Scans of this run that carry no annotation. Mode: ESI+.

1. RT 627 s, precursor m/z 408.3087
|m/z|INTENSITY|
|:-:|:-:|
|250.178|999|
|81.019|926|
|94.027|381|
|221.175|335|
|266.173|323|
|178.120|184|
|164.105|169|
|206.152|156|
|150.089|150|
|192.136|139|
|108.042|118|
|136.073|111|
|248.162|91|
|236.162|87|

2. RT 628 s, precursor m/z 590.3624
|m/z|INTENSITY|
|:-:|:-:|
|590.367|999|
|279.157|738|
|407.241|159|
|151.073|126|
|522.313|100|
|266.149|62|
|166.096|27|
|123.042|25|
|198.087|21|

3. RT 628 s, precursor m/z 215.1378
|m/z|INTENSITY|
|:-:|:-:|
|215.138|999|
|147.039|264|
|199.106|115|
|133.023|71|
|149.018|15|
|115.013|11|
|192.019|10|
|174.090|6|
|95.016|6|
|161.054|6|
|197.129|6|

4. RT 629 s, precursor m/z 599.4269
|m/z|INTENSITY|
|:-:|:-:|
|322.128|999|
|232.133|753|
|230.118|656|
|276.123|648|
|378.191|467|
|304.118|313|
|169.050|266|
|204.138|248|
|294.133|200|
|248.128|136|
|258.112|131|
|260.128|128|
|278.139|121|
|202.123|107|

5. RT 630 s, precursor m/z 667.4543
|m/z|INTENSITY|
|:-:|:-:|
|449.265|999|
|375.191|409|
|245.129|344|
|523.338|303|
|347.197|291|
|273.123|220|
|421.270|140|
|333.180|105|
|319.201|67|
|231.113|61|
|291.134|56|
|217.134|50|
|393.201|46|
|318.189|40|

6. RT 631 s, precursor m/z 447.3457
|m/z|INTENSITY|
|:-:|:-:|
|406.329|999|
|447.345|767|
|360.324|493|
|184.889|34|
|229.002|25|

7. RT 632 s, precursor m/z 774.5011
|m/z|INTENSITY|
|:-:|:-:|
|423.129|999|
|331.118|388|
|269.081|336|
|433.186|316|
|359.113|270|
|479.191|257|
|377.123|225|
|241.086|182|
|99.045|152|
|171.065|123|
|507.259|115|
|553.265|114|
|405.191|110|
|405.118|109|

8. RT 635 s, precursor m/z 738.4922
|m/z|INTENSITY|
|:-:|:-:|
|375.191|999|
|449.265|768|
|347.197|481|
|475.282|255|
|523.338|250|
|273.122|237|
|577.348|214|
|292.119|206|
|264.123|171|
|366.191|170|
|333.182|160|
|401.207|159|
|246.112|159|
|433.231|145|

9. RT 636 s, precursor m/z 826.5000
|m/z|INTENSITY|
|:-:|:-:|
|826.500|999|
|329.243|531|
|432.192|211|
|88.998|103|
|450.202|55|
|753.472|52|
|476.218|41|
|456.191|34|
|461.196|22|
|162.907|22|
|473.220|17|
|429.160|15|
|446.167|11|
|430.172|11|

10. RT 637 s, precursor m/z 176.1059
|m/z|INTENSITY|
|:-:|:-:|
|135.079|999|
|176.106|449|
|134.071|408|
|94.053|119|
|82.053|74|
|108.069|42|
|153.090|40|
|95.061|39|
|93.045|37|
|109.040|27|

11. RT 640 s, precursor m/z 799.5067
|m/z|INTENSITY|
|:-:|:-:|
|799.508|999|
|407.241|750|
|488.299|594|
|663.406|203|
|151.073|122|
|91.040|86|
|279.158|65|
|85.102|39|
|327.329|36|
|360.216|33|
|117.091|31|
|87.092|28|
|97.102|27|
|432.241|23|

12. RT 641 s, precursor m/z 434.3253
|m/z|INTENSITY|
|:-:|:-:|
|393.298|999|
|434.323|961|
|388.319|559|
|393.250|87|
|173.021|72|
|283.264|59|
|183.118|55|
|190.834|54|
|95.086|52|
|341.304|50|
|94.040|45|

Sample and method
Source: Mus musculus
Mass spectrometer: Q Exactive
Preparation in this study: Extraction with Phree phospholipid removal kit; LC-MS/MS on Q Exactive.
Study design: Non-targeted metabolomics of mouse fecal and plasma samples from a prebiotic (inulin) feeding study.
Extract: Phree phospholipid removal kit
Treatment: inulin prebiotic
Material: plasma
Study: Plasma and Fecal Samples
Accession: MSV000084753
